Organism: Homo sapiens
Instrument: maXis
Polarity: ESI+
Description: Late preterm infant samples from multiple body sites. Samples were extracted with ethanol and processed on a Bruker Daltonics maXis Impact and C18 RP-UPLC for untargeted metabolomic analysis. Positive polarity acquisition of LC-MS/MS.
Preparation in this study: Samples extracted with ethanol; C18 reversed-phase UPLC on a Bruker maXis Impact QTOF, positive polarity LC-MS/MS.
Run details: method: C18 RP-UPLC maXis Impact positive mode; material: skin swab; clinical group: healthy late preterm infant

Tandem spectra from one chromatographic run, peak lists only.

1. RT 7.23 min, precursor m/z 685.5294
| m/z | rel. int. |
|---|---|
| 685.5255 | 7 |
| 683.4509 | 25 |
| 682.4708 | 6 |
| 315.2994 | 6 |
| 221.1447 | 9 |
| 183.2145 | 6 |
| 177.1171 | 47 |
| 134.0929 | 7 |
| 133.0892 | 100 |
| 127.1528 | 6 |
| 117.0926 | 7 |
| 113.1367 | 6 |
| 89.0627 | 44 |
| 85.1037 | 12 |

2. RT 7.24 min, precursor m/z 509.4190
| m/z | rel. int. |
|---|---|
| 507.3448 | 100 |
| 507.2777 | 6 |
| 375.2130 | 5 |
| 362.2455 | 6 |
| 333.1962 | 4 |
| 327.2138 | 8 |
| 289.1702 | 6 |
| 283.1839 | 7 |
| 177.1169 | 23 |
| 133.0885 | 61 |
| 117.0971 | 5 |
| 111.1178 | 4 |
| 89.0629 | 48 |
| 85.1052 | 12 |

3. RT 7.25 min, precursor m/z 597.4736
| m/z | rel. int. |
|---|---|
| 595.3980 | 42 |
| 479.1817 | 9 |
| 415.2640 | 10 |
| 381.1078 | 19 |
| 362.2451 | 7 |
| 271.2749 | 7 |
| 233.0839 | 8 |
| 221.1449 | 10 |
| 177.1171 | 41 |
| 133.0901 | 100 |
| 127.1514 | 9 |
| 111.1200 | 10 |
| 89.0628 | 55 |
| 85.1047 | 18 |

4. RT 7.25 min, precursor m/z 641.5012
| m/z | rel. int. |
|---|---|
| 639.4266 | 19 |
| 638.4362 | 6 |
| 384.2578 | 5 |
| 221.1448 | 17 |
| 177.1168 | 53 |
| 134.0933 | 7 |
| 133.0895 | 100 |
| 117.0937 | 9 |
| 111.1200 | 5 |
| 99.1205 | 8 |
| 89.0626 | 51 |
| 87.0467 | 5 |
| 85.1041 | 10 |
| 71.0895 | 5 |

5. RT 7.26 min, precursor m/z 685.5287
| m/z | rel. int. |
|---|---|
| 685.5278 | 6 |
| 683.4509 | 10 |
| 355.2908 | 7 |
| 315.2999 | 7 |
| 271.2700 | 9 |
| 221.1431 | 8 |
| 178.1194 | 6 |
| 177.1167 | 46 |
| 133.0898 | 100 |
| 131.0734 | 6 |
| 117.0955 | 8 |
| 113.1359 | 9 |
| 89.0630 | 41 |
| 85.1044 | 12 |

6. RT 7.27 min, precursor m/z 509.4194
| m/z | rel. int. |
|---|---|
| 507.3441 | 80 |
| 362.2436 | 8 |
| 333.1991 | 18 |
| 327.2120 | 11 |
| 289.1694 | 8 |
| 221.1455 | 9 |
| 177.1182 | 31 |
| 134.0920 | 10 |
| 133.0895 | 100 |
| 117.0943 | 8 |
| 111.1209 | 9 |
| 89.0628 | 62 |
| 85.1034 | 21 |
| 71.0901 | 9 |

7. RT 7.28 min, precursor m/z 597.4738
| m/z | rel. int. |
|---|---|
| 595.4000 | 10 |
| 415.2679 | 8 |
| 318.2140 | 5 |
| 233.0853 | 5 |
| 221.1449 | 7 |
| 177.1170 | 41 |
| 134.0912 | 6 |
| 133.0899 | 100 |
| 111.1197 | 5 |
| 99.1197 | 5 |
| 89.0632 | 39 |
| 87.0479 | 7 |
| 85.1047 | 12 |
| 71.0882 | 6 |

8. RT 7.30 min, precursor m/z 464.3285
| m/z | rel. int. |
|---|---|
| 433.2093 | 7 |
| 389.2692 | 7 |
| 377.2256 | 8 |
| 333.1951 | 15 |
| 296.2022 | 9 |
| 283.1833 | 22 |
| 274.1871 | 9 |
| 252.1734 | 7 |
| 177.1160 | 36 |
| 144.0827 | 8 |
| 133.0903 | 100 |
| 89.0628 | 74 |
| 85.1052 | 21 |
| 71.0887 | 13 |

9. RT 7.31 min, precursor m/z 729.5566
| m/z | rel. int. |
|---|---|
| 729.5526 | 6 |
| 697.4257 | 7 |
| 695.4231 | 6 |
| 271.2713 | 8 |
| 221.1449 | 13 |
| 183.2156 | 14 |
| 177.1173 | 47 |
| 133.0893 | 100 |
| 127.1498 | 11 |
| 117.0955 | 6 |
| 113.1364 | 11 |
| 89.0630 | 41 |
| 87.0482 | 7 |
| 85.1053 | 8 |

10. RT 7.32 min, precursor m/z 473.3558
| m/z | rel. int. |
|---|---|
| 473.3586 | 100 |
| 471.3432 | 1 |
| 471.3083 | 1 |
| 450.2966 | 1 |
| 318.2136 | 1 |
| 277.1014 | 1 |
| 251.0858 | 1 |
| 177.1146 | 1 |
| 133.0894 | 2 |
| 89.0629 | 2 |

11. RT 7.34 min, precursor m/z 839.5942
| m/z | rel. int. |
|---|---|
| 839.5942 | 100 |
| 837.5891 | 1 |
| 133.0896 | 1 |

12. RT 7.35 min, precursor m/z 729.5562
| m/z | rel. int. |
|---|---|
| 406.2680 | 5 |
| 315.2956 | 5 |
| 271.2733 | 9 |
| 227.2450 | 5 |
| 221.1430 | 8 |
| 183.2161 | 17 |
| 177.1178 | 51 |
| 175.1002 | 6 |
| 134.0925 | 8 |
| 133.0899 | 100 |
| 127.1506 | 7 |
| 117.0943 | 11 |
| 89.0627 | 54 |
| 85.1035 | 8 |

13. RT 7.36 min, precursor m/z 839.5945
| m/z | rel. int. |
|---|---|
| 839.5931 | 100 |
| 836.6498 | 1 |
| 133.0885 | 1 |

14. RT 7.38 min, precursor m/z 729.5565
| m/z | rel. int. |
|---|---|
| 315.2973 | 6 |
| 271.2712 | 7 |
| 227.2442 | 7 |
| 221.1441 | 8 |
| 183.2154 | 18 |
| 177.1167 | 46 |
| 134.0923 | 9 |
| 133.0891 | 100 |
| 131.0744 | 7 |
| 127.1512 | 9 |
| 117.0945 | 11 |
| 113.1361 | 7 |
| 89.0627 | 43 |
| 85.1037 | 10 |

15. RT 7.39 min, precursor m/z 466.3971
| m/z | rel. int. |
|---|---|
| 463.3196 | 8 |
| 333.1968 | 13 |
| 318.7173 | 11 |
| 318.2151 | 42 |
| 284.1837 | 8 |
| 283.1818 | 24 |
| 239.1559 | 11 |
| 177.1174 | 38 |
| 151.1014 | 8 |
| 133.0890 | 91 |
| 113.1366 | 8 |
| 90.0663 | 11 |
| 89.0627 | 100 |
| 85.1038 | 26 |

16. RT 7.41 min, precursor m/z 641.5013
| m/z | rel. int. |
|---|---|
| 362.2440 | 7 |
| 340.2297 | 10 |
| 338.1183 | 10 |
| 337.1143 | 41 |
| 326.2104 | 11 |
| 325.2079 | 54 |
| 221.1448 | 10 |
| 183.2159 | 11 |
| 177.1172 | 45 |
| 134.0933 | 7 |
| 133.0899 | 100 |
| 113.1350 | 7 |
| 89.0627 | 51 |
| 85.1048 | 15 |

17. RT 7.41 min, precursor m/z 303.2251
| m/z | rel. int. |
|---|---|
| 149.0513 | 4 |
| 145.0900 | 19 |
| 117.0221 | 4 |
| 99.0119 | 6 |
| 89.0265 | 100 |
| 71.0166 | 21 |

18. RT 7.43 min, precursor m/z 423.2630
| m/z | rel. int. |
|---|---|
| 237.0592 | 4 |
| 199.0057 | 16 |
| 181.9982 | 5 |
| 180.9947 | 100 |
| 162.9837 | 33 |
| 152.9990 | 46 |
| 134.9877 | 11 |

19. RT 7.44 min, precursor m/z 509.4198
| m/z | rel. int. |
|---|---|
| 327.2109 | 9 |
| 297.2036 | 7 |
| 296.7007 | 28 |
| 296.2009 | 79 |
| 283.1807 | 6 |
| 274.1858 | 13 |
| 183.2172 | 10 |
| 177.1172 | 41 |
| 134.0921 | 8 |
| 133.0894 | 100 |
| 127.1525 | 7 |
| 89.0628 | 70 |
| 85.1043 | 13 |
| 71.0885 | 11 |

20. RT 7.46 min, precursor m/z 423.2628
| m/z | rel. int. |
|---|---|
| 237.0583 | 4 |
| 199.0053 | 16 |
| 181.9975 | 4 |
| 180.9944 | 100 |
| 162.9835 | 36 |
| 152.9989 | 51 |
| 134.9877 | 11 |

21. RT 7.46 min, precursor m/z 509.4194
| m/z | rel. int. |
|---|---|
| 507.3257 | 7 |
| 327.2107 | 10 |
| 296.7012 | 18 |
| 296.1998 | 45 |
| 274.1885 | 10 |
| 183.2144 | 7 |
| 177.1169 | 41 |
| 134.0928 | 7 |
| 133.0894 | 100 |
| 117.0924 | 9 |
| 99.1197 | 6 |
| 89.0631 | 58 |
| 85.1051 | 11 |
| 71.0884 | 8 |

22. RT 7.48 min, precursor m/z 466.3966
| m/z | rel. int. |
|---|---|
| 283.1826 | 22 |
| 252.1737 | 23 |
| 239.1578 | 9 |
| 237.0587 | 7 |
| 199.0042 | 7 |
| 180.9944 | 34 |
| 177.1171 | 34 |
| 162.9814 | 6 |
| 161.0691 | 7 |
| 134.0919 | 10 |
| 133.0890 | 100 |
| 89.0627 | 87 |
| 85.1046 | 16 |
| 71.0886 | 13 |

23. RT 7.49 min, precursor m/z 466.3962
| m/z | rel. int. |
|---|---|
| 283.1818 | 18 |
| 252.1744 | 22 |
| 239.1561 | 9 |
| 199.0063 | 7 |
| 195.1278 | 7 |
| 180.9942 | 32 |
| 177.1170 | 21 |
| 152.9997 | 8 |
| 133.0898 | 100 |
| 107.0747 | 7 |
| 90.0651 | 10 |
| 89.0626 | 94 |
| 85.1027 | 24 |
| 71.0886 | 17 |

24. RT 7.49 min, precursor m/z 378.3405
| m/z | rel. int. |
|---|---|
| 355.2325 | 10 |
| 251.0913 | 6 |
| 230.1605 | 13 |
| 195.1283 | 33 |
| 177.1181 | 15 |
| 159.1231 | 5 |
| 151.1014 | 18 |
| 145.1049 | 6 |
| 133.0879 | 51 |
| 107.0739 | 12 |
| 89.0630 | 100 |
| 85.1039 | 29 |
| 71.0892 | 22 |

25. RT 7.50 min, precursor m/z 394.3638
| m/z | rel. int. |
|---|---|
| 277.1042 | 15 |
| 253.0451 | 12 |
| 230.1548 | 18 |
| 195.1273 | 74 |
| 185.1385 | 13 |
| 177.1203 | 22 |
| 159.1201 | 13 |
| 151.0994 | 17 |
| 148.0410 | 12 |
| 145.1052 | 13 |
| 135.1165 | 11 |
| 133.0897 | 100 |
| 89.0630 | 75 |
| 85.1038 | 31 |

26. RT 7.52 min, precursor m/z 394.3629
| m/z | rel. int. |
|---|---|
| 377.3333 | 21 |
| 252.1695 | 10 |
| 230.1595 | 20 |
| 195.1269 | 100 |
| 177.1220 | 17 |
| 157.1054 | 18 |
| 151.1005 | 20 |
| 135.1165 | 13 |
| 133.0899 | 73 |
| 89.0620 | 87 |
| 85.1047 | 29 |

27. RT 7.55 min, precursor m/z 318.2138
| m/z | rel. int. |
|---|---|
| 318.2142 | 100 |
| 296.1969 | 16 |
| 277.0984 | 23 |
| 251.0862 | 36 |
| 233.0775 | 14 |
| 207.0595 | 30 |
| 205.0970 | 15 |
| 183.0833 | 19 |
| 181.0407 | 16 |
| 163.0329 | 11 |
| 161.0681 | 13 |
| 150.0687 | 25 |
| 149.0637 | 35 |
| 105.0383 | 13 |

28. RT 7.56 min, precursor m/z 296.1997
| m/z | rel. int. |
|---|---|
| 296.2001 | 100 |
| 277.1032 | 43 |
| 274.1844 | 11 |
| 251.0864 | 64 |
| 233.0774 | 23 |
| 225.0674 | 9 |
| 207.0576 | 53 |
| 205.0942 | 25 |
| 189.0474 | 17 |
| 183.0829 | 23 |
| 181.0427 | 19 |
| 163.0306 | 37 |
| 161.0691 | 34 |
| 145.0208 | 11 |

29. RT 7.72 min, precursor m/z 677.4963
| m/z | rel. int. |
|---|---|
| 677.4958 | 100 |
| 675.4731 | 2 |
| 367.1525 | 1 |
| 366.1503 | 4 |
| 365.1449 | 17 |
| 338.1145 | 1 |
| 337.1128 | 9 |

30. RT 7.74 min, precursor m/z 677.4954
| m/z | rel. int. |
|---|---|
| 677.4960 | 100 |
| 675.4899 | 1 |
| 675.4475 | 1 |
| 674.4679 | 1 |
| 631.4025 | 1 |
| 366.1462 | 2 |
| 365.1448 | 16 |
| 355.2875 | 1 |
| 338.1158 | 1 |
| 337.1118 | 7 |

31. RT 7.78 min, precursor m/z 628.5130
| m/z | rel. int. |
|---|---|
| 612.4935 | 15 |
| 611.4813 | 22 |
| 507.2133 | 23 |
| 415.2630 | 15 |
| 409.1353 | 51 |
| 338.1167 | 22 |
| 337.1115 | 100 |
| 325.2049 | 28 |
| 311.2651 | 18 |
| 261.1151 | 63 |
| 177.1152 | 60 |
| 149.0627 | 13 |
| 133.0891 | 95 |
| 89.0629 | 27 |

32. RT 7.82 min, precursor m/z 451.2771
| m/z | rel. int. |
|---|---|
| 451.2761 | 100 |
| 449.3253 | 6 |
| 448.3246 | 4 |
| 448.2874 | 5 |
| 435.3377 | 6 |
| 396.2193 | 4 |
| 395.2149 | 8 |
| 233.1604 | 7 |
| 229.1605 | 8 |
| 205.1605 | 6 |
| 163.1166 | 5 |
| 133.0897 | 6 |
| 121.1040 | 4 |
| 89.0627 | 6 |

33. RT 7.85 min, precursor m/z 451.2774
| m/z | rel. int. |
|---|---|
| 451.2756 | 100 |
| 449.3258 | 4 |
| 449.2878 | 5 |
| 449.2497 | 4 |
| 395.2089 | 7 |
| 239.1567 | 6 |
| 229.1641 | 4 |
| 215.1438 | 4 |
| 177.1112 | 5 |
| 133.0891 | 6 |
| 109.1037 | 4 |
| 95.0892 | 6 |
| 89.0627 | 7 |
| 85.1044 | 5 |

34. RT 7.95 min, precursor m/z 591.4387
| m/z | rel. int. |
|---|---|
| 589.4412 | 25 |
| 429.3810 | 3 |
| 413.3778 | 4 |
| 412.3737 | 31 |
| 411.3704 | 100 |

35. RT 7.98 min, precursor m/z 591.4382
| m/z | rel. int. |
|---|---|
| 589.4396 | 37 |
| 429.3804 | 4 |
| 413.3768 | 4 |
| 412.3739 | 34 |
| 411.3705 | 100 |
| 393.3616 | 4 |

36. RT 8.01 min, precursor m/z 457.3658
| m/z | rel. int. |
|---|---|
| 457.3600 | 100 |
| 455.3618 | 89 |
| 440.3690 | 4 |
| 439.3658 | 11 |
| 438.3580 | 5 |
| 437.3507 | 15 |
| 422.3596 | 11 |
| 421.3555 | 30 |
| 403.3430 | 3 |
| 215.1478 | 3 |
| 187.1516 | 3 |
| 175.1521 | 5 |
| 161.1357 | 3 |
| 133.1034 | 3 |

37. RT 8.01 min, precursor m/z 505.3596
| m/z | rel. int. |
|---|---|
| 505.3606 | 100 |
| 503.3920 | 6 |
| 503.3480 | 5 |
| 502.3903 | 15 |
| 415.1857 | 1 |
| 337.1714 | 2 |
| 127.0392 | 1 |

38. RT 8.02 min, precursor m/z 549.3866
| m/z | rel. int. |
|---|---|
| 549.3871 | 100 |
| 547.4217 | 17 |
| 547.3771 | 9 |
| 546.4172 | 55 |
| 545.4149 | 3 |
| 338.1158 | 2 |
| 337.1121 | 4 |

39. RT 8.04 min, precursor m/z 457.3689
| m/z | rel. int. |
|---|---|
| 455.3623 | 100 |
| 439.3643 | 18 |
| 438.3560 | 4 |
| 437.3510 | 17 |
| 423.3629 | 5 |
| 422.3559 | 20 |
| 421.3552 | 49 |
| 403.3450 | 4 |
| 215.1476 | 4 |
| 193.1638 | 5 |
| 187.1520 | 6 |
| 175.1495 | 4 |
| 135.1201 | 5 |
| 133.1048 | 6 |

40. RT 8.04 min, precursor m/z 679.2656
| m/z | rel. int. |
|---|---|
| 677.4950 | 69 |
| 366.1445 | 18 |
| 365.1428 | 100 |
| 338.1153 | 11 |
| 337.1112 | 50 |

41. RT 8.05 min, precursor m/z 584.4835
| m/z | rel. int. |
|---|---|
| 582.4153 | 24 |
| 582.3745 | 29 |
| 581.4001 | 16 |
| 567.4603 | 22 |
| 483.3848 | 20 |
| 317.1776 | 18 |
| 227.1417 | 18 |
| 189.1151 | 17 |
| 177.1179 | 31 |
| 133.0894 | 100 |
| 89.0623 | 36 |

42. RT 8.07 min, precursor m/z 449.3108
| m/z | rel. int. |
|---|---|
| 449.3117 | 100 |
| 447.3184 | 5 |
| 446.2425 | 4 |
| 362.2712 | 2 |
| 307.2713 | 2 |
| 135.1185 | 2 |
| 133.0859 | 2 |

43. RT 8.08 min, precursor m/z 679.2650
| m/z | rel. int. |
|---|---|
| 677.4946 | 61 |
| 514.4211 | 4 |
| 366.1460 | 27 |
| 365.1432 | 100 |
| 338.1131 | 10 |
| 337.1111 | 64 |

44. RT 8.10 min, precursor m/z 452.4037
| m/z | rel. int. |
|---|---|
| 450.3174 | 48 |
| 449.3120 | 100 |
| 438.3546 | 9 |
| 437.3524 | 13 |
| 435.3477 | 12 |
| 421.3579 | 10 |
| 417.3344 | 22 |
| 395.3709 | 8 |
| 389.3462 | 15 |
| 191.1821 | 8 |
| 161.1353 | 10 |
| 145.1022 | 9 |
| 133.0893 | 14 |
| 89.0627 | 18 |

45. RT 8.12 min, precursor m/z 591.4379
| m/z | rel. int. |
|---|---|
| 591.4448 | 7 |
| 589.4398 | 100 |
| 412.3726 | 20 |
| 411.3713 | 59 |

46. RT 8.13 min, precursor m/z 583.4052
| m/z | rel. int. |
|---|---|
| 583.4029 | 100 |
| 581.3571 | 4 |
| 580.3997 | 3 |
| 558.0248 | 3 |
| 483.3790 | 4 |
| 267.1597 | 3 |
| 133.0879 | 5 |

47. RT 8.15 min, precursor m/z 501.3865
| m/z | rel. int. |
|---|---|
| 501.3865 | 100 |
| 499.3715 | 3 |
| 499.2953 | 3 |
| 498.2868 | 2 |

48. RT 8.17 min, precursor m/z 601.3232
| m/z | rel. int. |
|---|---|
| 601.3231 | 100 |
| 599.4240 | 4 |
| 546.2622 | 4 |
| 545.2595 | 15 |
| 528.2520 | 4 |
| 527.2499 | 14 |
| 501.2666 | 4 |
| 499.2530 | 11 |
| 471.1878 | 10 |
| 443.1917 | 3 |
| 316.1053 | 5 |
| 315.1029 | 40 |
| 259.0390 | 13 |
| 179.0712 | 9 |

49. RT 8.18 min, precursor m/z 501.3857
| m/z | rel. int. |
|---|---|
| 501.3864 | 100 |
| 499.3747 | 4 |
| 498.2898 | 2 |
| 481.3335 | 1 |
| 169.0513 | 1 |

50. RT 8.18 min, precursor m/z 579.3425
| m/z | rel. int. |
|---|---|
| 449.2029 | 6 |
| 393.1379 | 6 |
| 319.0632 | 13 |
| 264.0033 | 10 |
| 262.9999 | 100 |
| 244.9892 | 16 |
| 237.0558 | 9 |
| 235.0049 | 33 |
| 219.0098 | 8 |
| 216.9937 | 8 |
| 199.0041 | 10 |
| 180.9929 | 39 |
| 162.9819 | 7 |
| 152.9981 | 7 |

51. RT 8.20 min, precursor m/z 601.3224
| m/z | rel. int. |
|---|---|
| 601.3224 | 100 |
| 546.2626 | 5 |
| 545.2599 | 14 |
| 528.2485 | 4 |
| 527.2479 | 17 |
| 501.2677 | 5 |
| 500.2542 | 3 |
| 499.2531 | 12 |
| 471.1844 | 10 |
| 443.1890 | 3 |
| 316.1067 | 5 |
| 315.1030 | 35 |
| 259.0388 | 15 |
| 179.0712 | 13 |

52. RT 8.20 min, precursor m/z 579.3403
| m/z | rel. int. |
|---|---|
| 449.2025 | 9 |
| 375.1277 | 5 |
| 319.0639 | 15 |
| 264.0034 | 9 |
| 262.9995 | 100 |
| 244.9891 | 19 |
| 237.0571 | 8 |
| 235.0046 | 32 |
| 219.0096 | 8 |
| 216.9929 | 6 |
| 199.0037 | 9 |
| 180.9930 | 44 |
| 162.9818 | 8 |
| 152.9976 | 8 |

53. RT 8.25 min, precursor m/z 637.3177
| m/z | rel. int. |
|---|---|
| 637.3186 | 42 |
| 583.2605 | 7 |
| 582.2574 | 32 |
| 581.2542 | 100 |
| 526.1953 | 9 |
| 525.1904 | 31 |
| 469.1260 | 5 |
| 394.0986 | 7 |
| 393.0933 | 42 |
| 338.0337 | 4 |
| 337.0297 | 28 |
| 325.2057 | 5 |
| 239.0500 | 4 |
| 147.1196 | 8 |

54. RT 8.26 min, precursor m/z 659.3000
| m/z | rel. int. |
|---|---|
| 659.3002 | 100 |
| 657.4706 | 18 |
| 639.3203 | 3 |
| 583.2587 | 2 |
| 582.2512 | 2 |

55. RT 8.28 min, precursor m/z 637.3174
| m/z | rel. int. |
|---|---|
| 637.3176 | 36 |
| 583.2610 | 7 |
| 582.2578 | 33 |
| 581.2535 | 100 |
| 526.1937 | 10 |
| 525.1926 | 34 |
| 469.1280 | 6 |
| 394.0966 | 6 |
| 393.0925 | 38 |
| 337.1116 | 7 |
| 337.0300 | 31 |
| 325.2055 | 10 |
| 239.0524 | 5 |
| 147.1192 | 6 |

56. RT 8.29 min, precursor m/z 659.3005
| m/z | rel. int. |
|---|---|
| 659.3019 | 100 |
| 657.4637 | 48 |
| 657.3975 | 6 |
| 656.4319 | 4 |

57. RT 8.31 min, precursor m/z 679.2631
| m/z | rel. int. |
|---|---|
| 677.4853 | 4 |
| 676.4777 | 10 |
| 675.4780 | 4 |
| 637.3154 | 5 |
| 581.2529 | 10 |
| 366.1470 | 20 |
| 365.1421 | 100 |
| 338.1128 | 10 |
| 337.1109 | 43 |

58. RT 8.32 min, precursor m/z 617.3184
| m/z | rel. int. |
|---|---|
| 617.3170 | 100 |
| 615.4458 | 15 |
| 614.4434 | 14 |
| 613.9394 | 12 |
| 558.0256 | 43 |
| 540.0175 | 98 |
| 477.9977 | 34 |
| 476.0024 | 27 |
| 455.9944 | 20 |
| 415.9829 | 13 |
| 413.9830 | 12 |
| 393.9797 | 28 |
| 315.1020 | 25 |
| 269.1393 | 21 |

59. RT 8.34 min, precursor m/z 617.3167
| m/z | rel. int. |
|---|---|
| 617.3168 | 98 |
| 615.4449 | 16 |
| 561.2537 | 13 |
| 558.0249 | 31 |
| 540.0146 | 100 |
| 477.9971 | 35 |
| 476.0038 | 22 |
| 455.9955 | 12 |
| 415.9812 | 12 |
| 413.9855 | 12 |
| 393.9766 | 16 |
| 389.1806 | 15 |
| 315.1016 | 23 |
| 269.1397 | 23 |

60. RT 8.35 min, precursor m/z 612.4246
| m/z | rel. int. |
|---|---|
| 612.4245 | 100 |
| 610.4164 | 4 |
| 610.3435 | 2 |
| 609.9155 | 3 |
| 609.4219 | 7 |
| 609.3690 | 4 |
| 389.1817 | 3 |
| 317.1800 | 4 |
| 315.1002 | 3 |
| 269.1383 | 3 |
| 259.0366 | 2 |
| 209.0632 | 3 |
| 189.1635 | 2 |
| 180.9925 | 3 |

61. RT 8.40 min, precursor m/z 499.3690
| m/z | rel. int. |
|---|---|
| 499.3689 | 100 |
| 497.3873 | 11 |
| 497.2896 | 3 |
| 496.3433 | 4 |
| 109.1028 | 4 |

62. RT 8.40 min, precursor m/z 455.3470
| m/z | rel. int. |
|---|---|
| 455.3426 | 100 |
| 453.3431 | 11 |
| 452.3337 | 3 |
| 438.3510 | 8 |
| 437.3450 | 12 |
| 435.3353 | 4 |
| 407.3348 | 6 |
| 395.3340 | 4 |
| 191.1447 | 3 |
| 175.1570 | 3 |
| 161.1356 | 3 |
| 149.1306 | 3 |
| 149.0974 | 4 |
| 133.1021 | 3 |

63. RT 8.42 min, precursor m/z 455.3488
| m/z | rel. int. |
|---|---|
| 455.3427 | 100 |
| 453.3429 | 21 |
| 452.3341 | 6 |
| 438.3484 | 9 |
| 437.3511 | 34 |
| 435.3354 | 14 |
| 395.3367 | 7 |
| 323.2784 | 7 |
| 257.1968 | 7 |
| 203.1446 | 6 |
| 175.1497 | 7 |
| 163.1522 | 7 |
| 149.0623 | 7 |
| 137.1356 | 8 |

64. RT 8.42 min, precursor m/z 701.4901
| m/z | rel. int. |
|---|---|
| 701.4918 | 100 |
| 699.4694 | 2 |
| 698.4668 | 1 |
| 365.1471 | 1 |
| 310.2910 | 1 |

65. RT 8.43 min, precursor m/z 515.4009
| m/z | rel. int. |
|---|---|
| 515.4022 | 100 |
| 513.3927 | 5 |
| 513.3519 | 4 |
| 512.3434 | 3 |
| 478.3460 | 3 |
| 477.3441 | 10 |
| 475.3230 | 3 |

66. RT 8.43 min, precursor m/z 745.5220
| m/z | rel. int. |
|---|---|
| 745.5203 | 100 |
| 743.4966 | 7 |
| 743.3983 | 3 |
| 742.4927 | 4 |
| 365.1363 | 4 |
| 337.1118 | 3 |

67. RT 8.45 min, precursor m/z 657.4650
| m/z | rel. int. |
|---|---|
| 657.4650 | 100 |
| 655.4349 | 2 |
| 655.3865 | 1 |
| 654.4651 | 2 |
| 339.1096 | 1 |
| 337.1057 | 1 |
| 319.1467 | 1 |
| 309.2823 | 1 |

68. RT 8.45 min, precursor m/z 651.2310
| m/z | rel. int. |
|---|---|
| 338.1124 | 19 |
| 337.1107 | 100 |
| 309.2852 | 12 |

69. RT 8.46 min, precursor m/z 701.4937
| m/z | rel. int. |
|---|---|
| 701.4935 | 100 |
| 699.4822 | 7 |
| 698.4841 | 3 |
| 365.1412 | 7 |
| 337.1093 | 4 |

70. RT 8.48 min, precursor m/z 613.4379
| m/z | rel. int. |
|---|---|
| 613.4394 | 100 |
| 611.9172 | 11 |
| 611.4169 | 23 |
| 610.4095 | 2 |
| 453.3756 | 1 |
| 427.3618 | 1 |
| 425.3523 | 1 |
| 337.1109 | 2 |
| 319.2297 | 1 |
| 318.1768 | 1 |
| 317.1788 | 4 |
| 315.1015 | 1 |
| 177.1131 | 1 |

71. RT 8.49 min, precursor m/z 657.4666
| m/z | rel. int. |
|---|---|
| 657.4660 | 100 |
| 655.4459 | 6 |
| 339.1196 | 3 |
| 337.1037 | 4 |

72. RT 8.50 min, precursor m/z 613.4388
| m/z | rel. int. |
|---|---|
| 613.4361 | 100 |
| 611.9177 | 20 |
| 611.4116 | 34 |
| 317.1772 | 11 |
| 95.0847 | 3 |

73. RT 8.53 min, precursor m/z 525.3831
| m/z | rel. int. |
|---|---|
| 525.3845 | 100 |
| 523.3687 | 13 |
| 522.6069 | 4 |
| 522.3644 | 3 |

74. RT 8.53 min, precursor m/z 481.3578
| m/z | rel. int. |
|---|---|
| 481.3578 | 100 |
| 479.3500 | 5 |
| 478.3387 | 7 |
| 121.1042 | 4 |

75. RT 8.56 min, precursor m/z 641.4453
| m/z | rel. int. |
|---|---|
| 641.4437 | 100 |
| 639.4227 | 4 |
| 638.4843 | 1 |
| 638.4258 | 1 |
| 389.2544 | 1 |
| 338.1139 | 3 |
| 337.1098 | 8 |
| 326.2127 | 4 |
| 325.2043 | 18 |
| 305.1668 | 4 |
| 117.0958 | 2 |
| 89.0611 | 2 |

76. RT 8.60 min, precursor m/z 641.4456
| m/z | rel. int. |
|---|---|
| 641.4440 | 100 |
| 639.4355 | 4 |
| 447.2955 | 1 |
| 389.2554 | 1 |
| 338.1146 | 3 |
| 337.1086 | 13 |
| 326.2069 | 2 |
| 325.2030 | 16 |
| 305.1601 | 4 |
| 159.1176 | 1 |
| 149.0637 | 1 |

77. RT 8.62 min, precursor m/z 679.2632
| m/z | rel. int. |
|---|---|
| 677.4573 | 6 |
| 366.1463 | 18 |
| 365.1407 | 100 |
| 338.1141 | 10 |
| 337.1100 | 45 |

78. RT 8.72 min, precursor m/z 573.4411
| m/z | rel. int. |
|---|---|
| 573.4398 | 100 |
| 571.4263 | 4 |
| 365.1350 | 2 |
| 337.1083 | 6 |
| 261.1128 | 4 |

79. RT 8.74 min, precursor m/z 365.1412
| m/z | rel. int. |
|---|---|
| 365.1413 | 100 |
| 243.1047 | 7 |
| 173.1342 | 9 |
| 159.1200 | 13 |
| 145.1022 | 15 |
| 123.1172 | 7 |
| 109.1051 | 6 |
| 105.0700 | 5 |

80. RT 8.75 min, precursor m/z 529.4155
| m/z | rel. int. |
|---|---|
| 529.4138 | 100 |
| 527.3903 | 3 |

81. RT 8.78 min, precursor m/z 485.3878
| m/z | rel. int. |
|---|---|
| 485.3873 | 100 |

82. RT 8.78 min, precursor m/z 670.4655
| m/z | rel. int. |
|---|---|
| 670.4650 | 100 |
| 668.5320 | 2 |
| 668.4240 | 2 |
| 667.9811 | 1 |
| 667.9437 | 1 |
| 667.5210 | 7 |
| 667.4104 | 3 |
| 407.2086 | 2 |
| 365.1418 | 3 |
| 331.2139 | 1 |
| 325.2000 | 2 |
| 175.1373 | 1 |

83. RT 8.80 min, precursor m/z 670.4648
| m/z | rel. int. |
|---|---|
| 670.4640 | 100 |
| 668.5268 | 2 |
| 668.4346 | 2 |
| 667.5248 | 5 |
| 667.4710 | 2 |
| 667.4088 | 3 |
| 505.3368 | 1 |
| 408.2200 | 1 |
| 407.2102 | 4 |
| 366.1446 | 2 |
| 365.1413 | 2 |
| 325.2027 | 2 |
| 313.2024 | 1 |
| 117.0910 | 1 |

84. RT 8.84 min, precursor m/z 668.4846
| m/z | rel. int. |
|---|---|
| 666.5037 | 57 |
| 666.4409 | 34 |
| 665.4988 | 68 |
| 665.4399 | 53 |
| 459.3270 | 27 |
| 365.1394 | 100 |
| 325.2039 | 83 |
| 215.0226 | 32 |
| 99.0808 | 24 |

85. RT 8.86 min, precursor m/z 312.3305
| m/z | rel. int. |
|---|---|
| 312.3314 | 100 |
| 310.3120 | 4 |
| 149.0625 | 69 |
| 139.9880 | 4 |
| 135.0829 | 9 |
| 126.9650 | 4 |
| 105.0364 | 17 |
| 88.0761 | 10 |

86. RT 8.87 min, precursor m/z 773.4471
| m/z | rel. int. |
|---|---|
| 461.3361 | 4 |
| 460.3321 | 30 |
| 459.3297 | 100 |
| 338.1141 | 4 |
| 337.1091 | 20 |

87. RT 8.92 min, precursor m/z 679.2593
| m/z | rel. int. |
|---|---|
| 677.3962 | 3 |
| 367.1463 | 5 |
| 366.1433 | 14 |
| 365.1398 | 100 |
| 338.1130 | 11 |
| 337.1097 | 45 |

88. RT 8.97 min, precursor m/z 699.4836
| m/z | rel. int. |
|---|---|
| 699.4836 | 100 |
| 697.9640 | 2 |
| 697.4755 | 3 |
| 679.4651 | 1 |
| 563.3785 | 1 |
| 506.3465 | 1 |
| 459.3255 | 1 |
| 447.2979 | 2 |
| 401.2439 | 1 |
| 349.1848 | 1 |
| 337.1062 | 2 |
| 175.1364 | 2 |
| 157.1049 | 2 |
| 117.0921 | 3 |

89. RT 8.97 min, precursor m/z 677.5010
| m/z | rel. int. |
|---|---|
| 675.9544 | 4 |
| 675.4938 | 4 |
| 674.4752 | 4 |
| 366.1425 | 20 |
| 365.1413 | 100 |
| 338.1107 | 8 |
| 337.1071 | 46 |
| 175.1347 | 6 |
| 157.1263 | 5 |
| 137.1092 | 3 |
| 117.0921 | 10 |
| 115.0758 | 5 |
| 108.0868 | 6 |
| 87.0463 | 4 |

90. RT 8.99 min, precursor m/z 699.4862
| m/z | rel. int. |
|---|---|
| 699.4846 | 100 |
| 697.4731 | 2 |
| 696.4848 | 1 |
| 680.6686 | 1 |
| 679.4753 | 1 |
| 621.4261 | 1 |
| 505.3324 | 1 |
| 447.2917 | 2 |
| 389.2534 | 1 |
| 384.3326 | 1 |
| 349.1913 | 2 |
| 282.2859 | 1 |
| 175.1313 | 1 |
| 115.0713 | 1 |

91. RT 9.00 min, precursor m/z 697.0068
| m/z | rel. int. |
|---|---|
| 695.4805 | 48 |
| 694.4647 | 100 |
| 693.4601 | 96 |
| 680.6696 | 40 |
| 505.3388 | 90 |
| 387.2488 | 53 |
| 337.1067 | 44 |
| 282.2802 | 38 |
| 186.1292 | 65 |
| 175.1326 | 40 |
| 157.1071 | 39 |
| 117.0899 | 36 |
